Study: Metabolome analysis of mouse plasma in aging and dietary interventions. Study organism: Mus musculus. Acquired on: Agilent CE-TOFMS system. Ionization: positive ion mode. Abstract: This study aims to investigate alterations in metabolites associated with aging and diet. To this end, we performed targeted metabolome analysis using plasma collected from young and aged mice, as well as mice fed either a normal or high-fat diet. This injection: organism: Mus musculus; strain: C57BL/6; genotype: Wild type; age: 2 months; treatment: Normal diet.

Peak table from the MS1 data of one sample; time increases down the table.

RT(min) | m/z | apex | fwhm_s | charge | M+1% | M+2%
10.64 | 64.900 | 2.3e3 | 6 | - | - | -
10.66 | 107.073 | 3.9e3 | 24 | - | - | -
10.68 | 66.206 | 8.8e3 | 5 | - | - | -
10.70 | 129.029 | 7.4e3 | 5 | - | - | -
10.70 | 93.054 | 4.2e3 | 9 | - | - | -
10.70 | 67.025 | 3.2e3 | 7 | - | - | -
10.70 | 385.291 | 2.5e3 | 27 | - | - | -
10.70 | 67.370 | 2.4e3 | 7 | - | - | -
10.71 | 64.016 | 3.0e3 | 4 | - | - | -
10.71 | 67.247 | 2.8e3 | 8 | - | - | -
10.71 | 87.081 | 2.6e3 | 21 | - | - | -
10.72 | 116.986 | 4.5e3 | 7 | - | - | -
10.72 | 133.093 | 3.1e3 | 8 | - | - | -
10.73 | 297.239 | 2.5e3 | 7 | - | - | -
10.73 | 267.228 | 2.5e3 | 7 | - | - | -
10.73 | 67.546 | 2.2e3 | 4 | - | - | -
10.75 | 67.517 | 2.3e3 | 5 | - | - | -
10.77 | 66.592 | 4.6e3 | 7 | - | - | -
10.77 | 67.228 | 2.9e3 | 8 | - | - | -
10.77 | 83.149 | 2.6e3 | 36 | - | - | -
10.78 | 137.032 | 2.5e3 | 23 | - | - | -
10.81 | 67.470 | 2.3e3 | 5 | - | - | -
10.82 | 97.212 | 2.6e3 | 5 | - | - | -
10.82 | 67.432 | 2.4e3 | 5 | - | - | -
10.83 | 66.616 | 4.2e3 | 5 | - | - | -
10.83 | 66.818 | 3.6e3 | 6 | - | - | -
10.83 | 487.358 | 3.2e3 | 695 | - | - | -
10.84 | 93.050 | 4.8e3 | 23 | - | - | -
10.86 | 162.991 | 5.3e3 | 18 | - | - | -
10.86 | 164.985 | 2.7e3 | 15 | - | - | -
10.86 | 101.009 | 2.7e3 | 80 | - | - | -
10.87 | 153.035 | 7.8e3 | 6 | - | - | -
10.87 | 116.991 | 6.7e3 | 3 | - | - | -
10.87 | 84.962 | 3.9e3 | 18 | - | - | -
10.87 | 133.096 | 2.7e3 | 7 | - | - | -
10.90 | 66.794 | 3.8e3 | 11 | - | - | -
10.91 | 425.213 | 6.2e3 | 14 | - | - | -
10.91 | 66.408 | 5.8e3 | 4 | - | - | -
10.91 | 64.017 | 2.9e3 | 5 | - | - | -
10.91 | 67.399 | 2.4e3 | 4 | - | - | -
